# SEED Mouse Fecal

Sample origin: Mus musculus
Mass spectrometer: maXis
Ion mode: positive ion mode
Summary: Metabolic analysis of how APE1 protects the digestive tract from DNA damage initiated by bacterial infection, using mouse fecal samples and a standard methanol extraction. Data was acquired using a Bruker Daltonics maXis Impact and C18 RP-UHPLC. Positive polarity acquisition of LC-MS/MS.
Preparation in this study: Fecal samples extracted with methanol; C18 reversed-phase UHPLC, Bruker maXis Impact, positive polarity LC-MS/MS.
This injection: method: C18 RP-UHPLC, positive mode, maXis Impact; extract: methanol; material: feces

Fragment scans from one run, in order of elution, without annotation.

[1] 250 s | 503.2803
(86.0956,131) (103.0533,40) (110.0707,45) (112.1095,79) (116.0690,248) (120.0792,503) (121.0789,68) (127.0826,54) (129.1017,49) (130.0847,36) (136.0722,48) (137.0591,63) (147.1150,70) (167.0894,42) (169.1316,296) (171.1129,37) (175.1132,52) (186.0862,41) (195.0855,93) (197.0739,50) (197.1265,108) (199.1790,42) (201.1215,98) (213.1567,1000) (214.1599,138) (226.1155,67) (227.1735,39) (241.1521,350) (249.1155,36) (261.1555,55) (263.1355,310) (264.1380,44) (380.1636,43) (388.2168,42) (451.2046,43) (501.2329,38)

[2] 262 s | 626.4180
(86.0948,34) (116.0705,19) (120.0796,46) (137.0598,20) (147.1134,21) (159.0900,25) (177.0505,18) (187.1449,22) (201.1213,20) (206.1147,69) (207.1190,28) (211.1411,21) (213.1566,19) (215.1366,28) (221.1285,22) (263.1351,19) (278.1945,20) (279.1921,22) (298.2124,24) (394.9713,24) (456.2682,28) (457.2704,19) (466.2285,33) (467.2365,18) (476.9940,22) (477.9878,24) (478.9854,33) (540.0007,30) (541.0081,120) (542.0117,29) (559.0142,58) (622.0248,30) (623.0273,1000) (623.3369,33) (624.0305,294) (626.4198,40)

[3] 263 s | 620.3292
(107.0483,36) (116.0697,24) (137.0583,26) (205.1318,39) (206.1159,1000) (207.1190,139) (229.1529,26) (236.1260,45) (250.1053,249) (250.1417,82) (251.1096,36) (277.1889,619) (278.1915,118) (307.1994,64) (331.9514,32) (351.9579,28) (363.1880,111) (364.1941,24) (391.1821,56) (393.9683,69) (413.9752,44) (415.9706,43) (425.2419,49) (442.2668,68) (454.2667,683) (455.2660,254) (455.9849,56) (456.2656,61) (472.2776,483) (473.2807,143) (475.9915,76) (477.9859,117) (540.0015,332) (541.0057,38) (558.0132,99) (620.3273,182)

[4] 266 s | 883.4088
(137.0583,30) (169.0961,18) (201.0540,32) (250.1427,75) (251.1456,15) (256.0594,12) (267.1684,57) (291.0633,40) (293.1479,11) (297.1179,14) (298.1063,46) (315.1325,137) (316.1364,31) (323.0898,700) (324.0932,139) (325.0964,20) (347.1602,25) (411.1895,21) (421.1724,25) (422.1582,137) (423.1609,39) (439.1842,465) (440.1881,126) (441.1915,19) (493.1943,112) (494.1971,29) (589.2512,212) (590.2540,83) (591.2603,11) (617.2457,1000) (618.2487,393) (619.2504,87) (620.2548,14) (883.4070,86)

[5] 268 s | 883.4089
(137.0590,57) (167.0699,50) (169.0964,24) (177.0530,42) (201.0556,36) (250.1427,58) (256.0593,30) (267.1694,77) (291.0616,41) (293.1450,26) (298.1061,121) (315.1320,249) (316.1364,51) (323.0904,561) (324.0942,96) (325.0996,32) (347.1568,24) (420.1447,43) (421.1696,28) (422.1586,180) (423.1639,63) (437.1701,85) (438.1711,33) (439.1844,552) (440.1884,167) (441.1916,28) (493.1948,145) (494.1953,54) (589.2518,145) (590.2542,42) (615.2305,132) (616.2338,58) (617.2463,1000) (618.2496,380) (619.2509,70) (883.4111,114)

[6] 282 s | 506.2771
(105.0696,12) (107.0854,14) (109.1015,10) (119.0851,15) (121.1005,11) (133.1003,12) (135.1164,12) (145.1007,15) (147.1175,14) (159.1164,31) (161.1329,17) (173.1319,13) (199.1477,27) (201.1623,17) (211.1472,12) (213.1632,56) (215.1795,17) (227.1426,16) (227.1787,31) (241.1945,28) (245.1531,31) (247.1687,25) (255.2101,19) (259.1685,17) (261.1848,25) (273.1833,13) (313.2165,26) (319.2418,25) (337.2519,42) (338.2555,11) (355.2625,1000) (356.2660,267) (357.2682,32) (373.2729,226) (374.2760,63) (413.2659,112)

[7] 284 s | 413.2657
(91.0550,68) (95.0850,80) (97.0640,73) (98.0598,62) (107.0482,72) (109.1018,49) (120.0823,44) (123.0407,73) (123.0810,65) (125.0952,64) (126.0904,61) (131.0854,66) (135.1147,57) (137.0594,75) (137.0951,50) (147.1140,50) (154.0842,51) (157.1019,50) (159.0795,50) (159.1137,58) (161.1304,57) (163.1111,67) (173.1336,46) (175.1465,46) (177.0541,106) (210.1163,48) (227.1819,53) (308.0736,55) (333.1737,138) (334.2722,107) (351.1810,68) (379.2993,78) (397.3402,95) (399.3185,46) (411.2307,59) (413.2647,1000)

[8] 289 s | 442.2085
(85.0285,37) (97.0636,45) (117.0347,26) (127.1107,73) (135.0797,30) (137.0589,1000) (138.0626,78) (144.1011,34) (145.0274,167) (149.0592,48) (151.0754,53) (159.1170,37) (177.0537,260) (178.0568,49) (179.0700,45) (187.0400,39) (204.0839,28) (227.0905,80) (247.1188,46) (250.1422,94) (264.1456,33) (267.1689,89) (295.0956,32) (307.0923,27) (308.0671,406) (309.0689,67) (319.0611,54) (323.0890,38) (325.1079,56) (351.0857,344) (352.0906,61) (353.2447,28) (371.2577,60) (422.1575,85) (439.1855,92) (440.1881,43)

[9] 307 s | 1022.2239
(123.0791,10) (137.0591,12) (159.1154,31) (177.0543,20) (181.1200,12) (193.1197,11) (195.1371,12) (199.1463,12) (319.2409,16) (320.2433,11) (337.2509,94) (338.2523,19) (343.2627,39) (345.2757,12) (355.2624,754) (356.2644,198) (357.2683,25) (373.2724,1000) (374.2755,267) (375.2774,34) (391.2829,616) (392.2880,165) (393.2866,17) (817.5823,51) (818.5808,23) (819.5830,15)

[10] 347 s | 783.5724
(145.1009,31) (149.1316,21) (161.1324,16) (193.1229,11) (201.1621,12) (215.1790,32) (229.1526,12) (243.2114,13) (245.1529,30) (247.1669,19) (255.1732,22) (259.1653,16) (261.2220,13) (293.2457,106) (294.2514,11) (309.2564,574) (310.2599,135) (311.2617,21) (315.2281,52) (319.2415,39) (327.2660,33) (333.2407,34) (337.2509,214) (338.2555,54) (355.2624,794) (356.2652,221) (357.2744,70) (358.2813,14) (373.2726,1000) (374.2765,248) (375.2823,37) (391.2826,389) (392.2864,109) (393.2896,12) (396.2519,13) (413.2638,27)

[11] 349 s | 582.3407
(128.0488,31) (146.0593,1000) (147.0621,100) (159.1176,18) (162.0542,15) (174.0543,633) (175.0567,64) (190.0503,11) (192.0647,640) (193.0683,72) (194.0664,10) (274.1802,11) (337.2521,33) (355.2611,78) (356.2683,19) (373.2708,13) (481.3207,11)

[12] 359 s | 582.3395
(121.0997,23) (128.0475,35) (132.0460,21) (135.0803,16) (135.1152,38) (146.0590,1000) (147.0621,96) (161.1296,18) (162.0533,161) (163.0567,27) (165.0922,20) (173.1320,17) (174.0538,621) (175.0574,49) (176.0596,17) (181.0815,20) (185.1335,26) (190.0484,71) (191.0517,18) (192.0652,552) (193.0673,62) (195.0968,19) (197.0791,18) (208.0585,78) (209.0769,17) (223.0920,28) (235.1285,18) (265.1045,18) (267.1193,20) (295.1446,16) (323.1491,20) (335.2235,29) (337.2419,23) (355.2608,69) (357.2785,28) (579.3516,33)

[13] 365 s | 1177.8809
(195.1371,13) (215.1785,12) (243.2097,14) (321.2566,13) (339.2671,104) (340.2704,26) (357.2779,1000) (357.8147,13) (358.2808,439) (359.2840,54) (375.2877,311) (376.2910,83) (377.2943,10) (393.2979,36) (767.5787,51) (768.5826,28) (785.5891,260) (786.5926,138) (787.5959,37)

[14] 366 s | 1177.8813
(195.1374,11) (339.2679,65) (340.2704,16) (355.2614,19) (357.2775,1000) (358.2812,263) (359.2842,35) (373.2733,33) (375.2880,154) (376.2917,35) (393.2993,12) (767.5773,18) (768.5819,11) (783.5702,12) (785.5894,86) (786.5926,44) (787.5974,11)

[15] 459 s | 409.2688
(81.0701,23) (83.0856,28) (93.0694,25) (95.0853,63) (97.0639,53) (97.0993,44) (109.0617,25) (112.9992,474) (119.0878,23) (123.0430,1000) (123.0788,43) (124.0459,95) (131.0094,22) (135.1170,31) (137.0589,97) (149.0579,30) (149.1319,26) (163.0741,61) (165.0911,39) (169.0249,349) (175.1441,24) (177.0876,31) (179.1045,39) (193.0824,47) (209.0778,61) (221.1141,24) (223.0950,25) (235.1308,31) (293.1299,36) (321.1603,26) (351.1764,26) (361.3058,95) (389.3016,193) (390.3025,49) (407.2029,31) (407.2352,42)

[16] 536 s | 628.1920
(73.0463,129) (123.0416,153) (137.0550,79) (149.0438,52) (181.0825,65) (195.0983,70) (197.0759,64) (207.0318,99) (209.0762,62) (223.0624,459) (224.0612,98) (225.0424,218) (226.0425,44) (237.1067,59) (255.1160,51) (266.9974,173) (281.0486,233) (282.0505,69) (285.0075,313) (286.0086,88) (287.0044,48) (297.0805,72) (299.0598,372) (300.0611,147) (301.0606,57) (329.1534,71) (341.0149,108) (355.0678,1000) (356.0695,296) (357.0657,196) (359.0248,173) (360.0262,54) (371.0987,197) (372.0987,81) (373.0876,61) (429.0866,81)

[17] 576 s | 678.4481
(89.0591,52) (97.0643,79) (117.0892,75) (123.0409,132) (123.0797,59) (137.0568,97) (139.0722,48) (163.0717,44) (181.0813,63) (193.0816,73) (195.1001,68) (197.0766,128) (207.0957,42) (209.0755,76) (211.0923,95) (223.0929,66) (237.1102,58) (251.1253,52) (253.1386,53) (255.1190,116) (267.1207,51) (295.1479,46) (307.1476,48) (309.1642,47) (313.1608,55) (329.1542,132) (343.1677,46) (349.1996,44) (369.1815,56) (385.1795,52) (447.2924,71) (675.4606,51) (675.5079,71) (675.6759,46) (676.5296,54) (678.4432,1000)

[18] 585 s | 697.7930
(87.0427,39) (99.0796,41) (115.0740,50) (117.0895,79) (123.0400,190) (133.0844,52) (137.0553,78) (157.1176,38) (175.1314,46) (177.1104,35) (181.0805,67) (183.0618,40) (193.0818,44) (195.0959,68) (197.0765,109) (209.0768,91) (221.1149,56) (223.0920,57) (235.1300,38) (237.1073,79) (253.0998,49) (255.1187,48) (267.1169,59) (271.1167,32) (295.1494,32) (329.1533,44) (341.1538,39) (349.1953,34) (353.1509,38) (353.1902,40) (367.1673,37) (381.1820,33) (403.1877,33) (505.3279,34) (695.3394,44) (697.7907,1000)

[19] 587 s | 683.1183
(99.0809,34) (117.0903,56) (123.0401,157) (123.0785,40) (133.0836,56) (137.0543,95) (157.1191,37) (165.0485,46) (179.1032,51) (181.0810,89) (183.0627,37) (195.0967,82) (197.0759,51) (209.0750,95) (211.0930,44) (221.1122,58) (223.0896,50) (235.1276,36) (237.1070,80) (251.1210,38) (253.1046,37) (255.1190,68) (271.1108,43) (295.1483,37) (311.1437,38) (323.1412,41) (325.1584,35) (329.1524,55) (365.1858,36) (369.1875,35) (377.2112,47) (385.1759,58) (563.3705,37) (679.4531,38) (681.3406,36) (683.1153,1000)

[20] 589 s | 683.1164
(123.0405,130) (137.0553,99) (151.0806,39) (179.0650,52) (181.0815,107) (183.0613,37) (193.0796,99) (195.0969,57) (197.0754,81) (209.0758,72) (211.0910,67) (221.1125,49) (223.0918,51) (237.1076,78) (251.1226,70) (253.1051,40) (253.1353,37) (255.1151,50) (267.1143,39) (271.1105,39) (309.1283,37) (309.1636,43) (323.1436,54) (329.1535,63) (351.1732,38) (353.1595,43) (367.1715,44) (369.1825,37) (381.1888,48) (389.2487,37) (432.2683,40) (447.2850,38) (490.3053,37) (679.4542,42) (681.3393,44) (683.1159,1000)

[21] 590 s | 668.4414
(115.0730,35) (117.0893,48) (123.0404,139) (137.0545,70) (177.0879,46) (179.0657,35) (181.0809,92) (193.0801,50) (195.0966,92) (197.0753,97) (209.0759,71) (221.1117,65) (223.0939,44) (237.1061,68) (251.1225,51) (253.1025,37) (255.1164,75) (267.1181,52) (271.1140,39) (295.1457,40) (313.1610,37) (323.1474,49) (325.1574,33) (329.1525,114) (341.1542,38) (345.1462,54) (365.1922,61) (369.1845,38) (389.2488,50) (438.2791,36) (447.2877,47) (505.3216,42) (666.1955,59) (666.4429,71) (666.6893,68) (668.4383,1000)

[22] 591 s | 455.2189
(95.0831,159) (109.0985,155) (121.0611,166) (121.0978,132) (123.0397,1000) (123.0777,342) (123.1131,147) (137.0544,477) (153.0495,154) (163.0688,134) (165.0515,163) (177.0864,160) (179.0664,219) (179.1038,146) (181.0809,511) (183.0620,316) (193.0817,483) (195.0967,233) (197.0766,263) (207.0973,250) (209.0756,602) (221.1117,257) (223.0913,299) (235.1283,233) (237.1103,316) (249.1054,160) (251.1202,252) (253.1373,156) (255.1177,294) (265.1027,171) (267.1181,311) (281.1342,157) (293.1333,189) (325.1574,137) (453.2382,145) (455.2218,252)

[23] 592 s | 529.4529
(121.0603,19) (123.0396,107) (123.0781,17) (124.0455,14) (137.0548,65) (139.0736,14) (179.0666,21) (179.1025,15) (181.0812,32) (183.0588,18) (193.0816,33) (195.0959,29) (197.0747,57) (207.0962,15) (209.0756,55) (211.0906,29) (221.1130,24) (223.0917,39) (237.1065,34) (239.0869,15) (251.0883,14) (251.1217,21) (253.0968,16) (253.1383,19) (255.1172,39) (267.1164,32) (271.1115,24) (279.1190,14) (283.1113,17) (325.1556,14) (341.1534,18) (397.1758,14) (527.3055,16) (527.3877,44) (527.4398,122) (529.4526,1000)

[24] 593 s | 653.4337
(99.0436,34) (115.0756,31) (123.0396,86) (123.0787,59) (137.0560,81) (151.1468,34) (179.1021,48) (181.0802,91) (183.0607,39) (193.0788,42) (195.0966,81) (197.0764,74) (209.0776,71) (221.1146,67) (223.0913,32) (235.1295,34) (237.1096,71) (253.1065,35) (255.1178,52) (265.1379,31) (293.1323,35) (295.1499,51) (307.1484,34) (311.1427,49) (329.1500,86) (335.1765,42) (337.1600,41) (339.1370,38) (341.1531,46) (351.1704,46) (369.1815,44) (381.1821,40) (447.2896,72) (505.3336,35) (651.3301,44) (653.4294,1000)

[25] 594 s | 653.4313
(117.0906,87) (123.0397,236) (123.0781,95) (137.0551,117) (164.0790,55) (177.0886,55) (181.0809,144) (193.0805,85) (195.0950,90) (197.0755,171) (209.0765,138) (211.0926,77) (221.1128,62) (223.0917,87) (235.1281,77) (237.1095,100) (251.1228,59) (253.1003,56) (253.1395,66) (255.1162,118) (267.1160,78) (271.1122,64) (295.1125,76) (295.1476,100) (313.1559,60) (323.1442,59) (325.1537,55) (329.1568,110) (341.1537,57) (345.1463,68) (351.1755,77) (353.1833,55) (369.1836,62) (447.2833,54) (651.3622,59) (653.4302,1000)

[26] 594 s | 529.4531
(97.0627,30) (107.0812,24) (121.0597,27) (123.0398,198) (123.0778,42) (123.1148,27) (137.0554,87) (137.0937,31) (139.0713,23) (163.0706,27) (165.0505,42) (179.0662,57) (179.1029,37) (181.0805,82) (183.0607,32) (193.0822,42) (195.0957,43) (197.0761,58) (207.0957,30) (209.0756,85) (211.0898,54) (223.0913,53) (235.1257,33) (237.1071,57) (253.1018,31) (253.1334,27) (255.1177,62) (265.1031,25) (267.1176,45) (271.1104,32) (281.1335,27) (473.3879,26) (527.2770,26) (527.3874,48) (527.4351,187) (529.4515,1000)

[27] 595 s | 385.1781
(95.0842,65) (109.0974,97) (113.0579,77) (121.0591,233) (123.0399,748) (123.0776,135) (125.0191,101) (137.0545,158) (137.0918,88) (139.0725,68) (147.1140,81) (163.0688,86) (164.0786,79) (165.0491,127) (169.0445,102) (177.0864,187) (179.0657,167) (179.1028,108) (181.0810,411) (183.0592,383) (191.1040,92) (193.0811,104) (195.0968,232) (197.0758,212) (209.0758,125) (211.0910,80) (223.0908,147) (235.1277,75) (237.1089,170) (253.1017,124) (255.1175,1000) (267.1199,77) (281.1329,70) (295.1480,78) (383.1969,158) (385.1808,83)

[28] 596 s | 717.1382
(89.0586,24) (117.0898,36) (121.0595,24) (123.0400,71) (133.0842,39) (137.0559,40) (177.0871,32) (177.1102,25) (181.0839,45) (193.0797,34) (195.0995,47) (197.0752,72) (209.0755,49) (211.0913,25) (223.0901,43) (237.1052,29) (255.1195,50) (311.1425,25) (313.1609,25) (329.1516,64) (357.1479,27) (381.1860,28) (385.1770,24) (389.2479,28) (399.1947,32) (447.2925,30) (497.2671,29) (669.3951,57) (670.4007,62) (702.3964,44) (703.4045,26) (713.9681,31) (714.4700,32) (715.3385,26) (715.5628,47) (717.1364,1000)

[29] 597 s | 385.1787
(95.0430,107) (97.0637,135) (121.0608,377) (123.0405,863) (123.0775,252) (125.0204,189) (137.0560,195) (138.0635,126) (139.0715,151) (153.0885,160) (163.0682,95) (164.0797,142) (165.0511,123) (177.0880,231) (179.0659,309) (179.1040,131) (181.0801,399) (183.0590,581) (195.0952,110) (197.0764,249) (209.0768,191) (211.0883,118) (223.0914,137) (225.0711,126) (235.1263,107) (237.1053,364) (239.0852,106) (251.1231,127) (253.1003,201) (255.1168,1000) (255.1534,140) (256.1200,101) (267.1147,108) (295.1454,124) (311.1433,111) (385.1819,146)

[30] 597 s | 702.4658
(87.0430,30) (117.0898,36) (123.0397,133) (137.0548,62) (157.1200,31) (175.1315,28) (177.1077,35) (181.0817,68) (193.0822,43) (195.0965,66) (197.0755,75) (209.0734,69) (211.0900,55) (235.1281,37) (237.1069,46) (251.1204,45) (255.1172,123) (267.1155,55) (269.1306,49) (295.1500,34) (311.1443,28) (325.1599,28) (329.1511,74) (341.1524,47) (383.1982,28) (385.1790,50) (387.1923,33) (395.2394,27) (397.1768,31) (399.1945,30) (447.2874,52) (505.3298,39) (699.3469,37) (699.5423,80) (700.5396,42) (702.4611,1000)

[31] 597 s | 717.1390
(117.0890,39) (123.0405,104) (133.0840,43) (137.0548,65) (181.0815,58) (193.0804,36) (195.0976,40) (197.0756,65) (209.0755,69) (211.0903,36) (221.1121,29) (237.1055,39) (239.0848,31) (253.1003,51) (255.1156,29) (267.1177,38) (271.1120,36) (281.1315,30) (311.1409,36) (329.1511,73) (341.1525,59) (343.1714,30) (385.1755,54) (387.1944,38) (399.1937,41) (505.3296,37) (512.3159,37) (621.4078,39) (670.4043,42) (702.3956,48) (713.9686,34) (714.2268,39) (715.3307,33) (715.5394,42) (715.5657,44) (717.1362,1000)

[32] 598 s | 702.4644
(117.0888,32) (123.0402,116) (123.0786,32) (133.0843,30) (137.0545,75) (157.1213,31) (175.1312,29) (179.0648,36) (181.0810,81) (183.0608,42) (193.0814,38) (195.0963,77) (197.0757,114) (209.0747,56) (221.1102,31) (223.0930,38) (235.1266,32) (237.1094,28) (255.1176,52) (269.1324,32) (283.1125,32) (295.1478,42) (325.1576,39) (329.1527,72) (341.1502,51) (345.1449,39) (369.1814,40) (387.1968,37) (389.2444,31) (403.1911,40) (432.2642,30) (461.2863,28) (699.3478,29) (699.5466,58) (700.5456,37) (702.4617,1000)

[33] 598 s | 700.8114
(89.0583,278) (117.0890,490) (123.0402,1000) (123.0783,338) (133.0847,277) (137.0551,650) (175.1301,322) (181.0795,528) (183.0614,299) (193.0803,403) (195.0979,530) (197.0764,696) (209.0743,468) (211.0904,317) (221.1118,325) (223.0901,292) (237.1048,398) (251.1195,334) (253.1023,277) (255.1174,648) (267.1178,387) (295.1479,270) (323.1396,273) (329.1511,672) (341.1537,414) (357.1479,296) (369.1793,303) (381.1815,307) (383.1996,363) (385.1799,349) (389.2454,287) (397.1772,274) (399.1919,404) (563.3665,300) (679.4528,278) (697.4596,269)

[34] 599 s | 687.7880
(115.0733,32) (117.0890,63) (123.0398,131) (123.0780,48) (137.0546,55) (175.1315,47) (179.0638,48) (181.0828,52) (193.0796,55) (195.0958,77) (197.0759,91) (209.0753,53) (211.0915,47) (223.0906,51) (235.1262,42) (237.1066,75) (251.1233,42) (253.1011,33) (253.1399,36) (255.1165,71) (267.1170,38) (295.1497,45) (311.1425,56) (313.1559,40) (325.1570,31) (329.1511,123) (367.1643,33) (369.1846,58) (385.1799,42) (387.1925,32) (505.3286,33) (621.4095,32) (684.6232,32) (685.4301,62) (685.5602,112) (687.7871,1000)

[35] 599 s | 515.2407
(97.0625,177) (121.0596,235) (123.0396,1000) (123.0782,120) (137.0556,477) (138.0631,126) (155.0645,134) (165.0497,156) (165.0846,117) (177.0857,161) (179.0654,157) (179.1023,174) (181.0813,439) (183.0586,313) (193.0822,277) (195.0972,318) (197.0759,515) (209.0755,258) (211.0918,249) (221.1112,185) (223.0909,411) (235.1247,123) (237.1059,441) (251.1232,256) (253.0995,332) (255.1163,550) (256.2585,312) (267.1170,149) (269.1320,227) (271.1104,175) (283.2580,228) (309.1254,154) (311.1437,241) (325.1587,142) (512.4975,186) (513.2534,285)

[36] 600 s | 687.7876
(99.0796,35) (115.0739,28) (117.0907,41) (123.0402,130) (137.0553,103) (139.0720,28) (157.1204,30) (175.1308,41) (181.0809,75) (183.0620,33) (193.0821,60) (195.0983,63) (197.0752,74) (209.0759,60) (211.0919,36) (223.0903,31) (237.1063,43) (253.1043,37) (255.1167,56) (267.1158,48) (269.1322,29) (295.1508,30) (311.1433,49) (325.1583,37) (329.1542,121) (341.1546,42) (367.1681,30) (369.1863,34) (381.2382,44) (385.1792,42) (387.1947,39) (389.2485,32) (447.2851,33) (685.4319,63) (685.5656,104) (687.7855,1000)

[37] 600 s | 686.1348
(123.0401,1000) (137.0552,643) (153.0508,256) (163.0718,271) (175.1331,300) (181.0803,632) (193.0820,359) (195.0967,643) (197.0740,487) (209.0751,497) (211.0896,371) (223.0928,342) (237.1085,498) (251.1218,392) (253.0987,351) (255.1171,769) (267.1169,337) (281.1371,262) (295.1449,352) (311.1460,318) (325.1564,333) (329.1537,776) (341.1511,477) (353.1529,298) (381.1815,354) (383.1655,302) (399.1890,273) (438.2806,259) (439.2724,260) (447.2905,529) (505.3272,335) (679.4538,257) (683.3425,357) (683.5387,430) (683.6216,342) (684.5565,263)

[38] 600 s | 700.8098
(115.0737,326) (117.0896,264) (123.0394,1000) (133.0849,311) (137.0546,721) (179.1009,289) (181.0813,551) (195.0974,452) (197.0751,792) (209.0751,465) (211.0931,376) (221.1104,287) (223.0888,505) (237.1060,532) (253.1007,246) (255.1181,483) (267.1190,386) (271.1110,277) (295.1484,300) (311.1425,434) (313.1573,281) (325.1555,354) (329.1525,612) (341.1511,327) (343.1638,318) (355.1660,291) (369.1829,283) (381.1793,331) (383.1604,271) (385.1779,488) (397.1773,289) (409.2591,334) (461.2798,287) (621.4183,284) (679.4470,281) (697.4581,249)

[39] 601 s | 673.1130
(115.0745,29) (123.0397,189) (133.0844,35) (137.0545,60) (165.0936,30) (175.1304,38) (179.0650,33) (179.1033,29) (181.0811,79) (183.0594,43) (193.0809,62) (195.0934,51) (197.0760,76) (209.0750,59) (211.0898,32) (237.1059,57) (239.0869,35) (253.0999,39) (255.1166,80) (267.1170,39) (295.1493,41) (297.1648,36) (311.1431,33) (313.1588,51) (325.1556,30) (329.1536,94) (341.1522,33) (353.1885,32) (355.1650,32) (369.1820,37) (387.1933,32) (463.2828,36) (505.3270,38) (671.3353,34) (671.5480,75) (673.1095,1000)

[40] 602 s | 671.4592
(117.0888,422) (123.0397,1000) (137.0546,516) (153.0503,271) (179.1034,320) (181.0805,579) (183.0610,422) (193.0804,351) (195.0963,562) (197.0752,766) (209.0765,414) (211.0906,278) (221.1117,254) (223.0910,306) (235.1286,302) (237.1053,697) (239.1205,294) (253.1026,450) (255.1172,359) (295.1478,335) (311.1404,356) (313.1558,562) (323.1445,267) (325.1570,260) (329.1523,589) (341.1519,266) (353.1498,262) (367.1674,348) (369.1822,334) (385.1777,441) (447.2862,430) (467.3004,263) (496.3261,258) (505.3324,308) (669.3268,323) (669.5305,350)
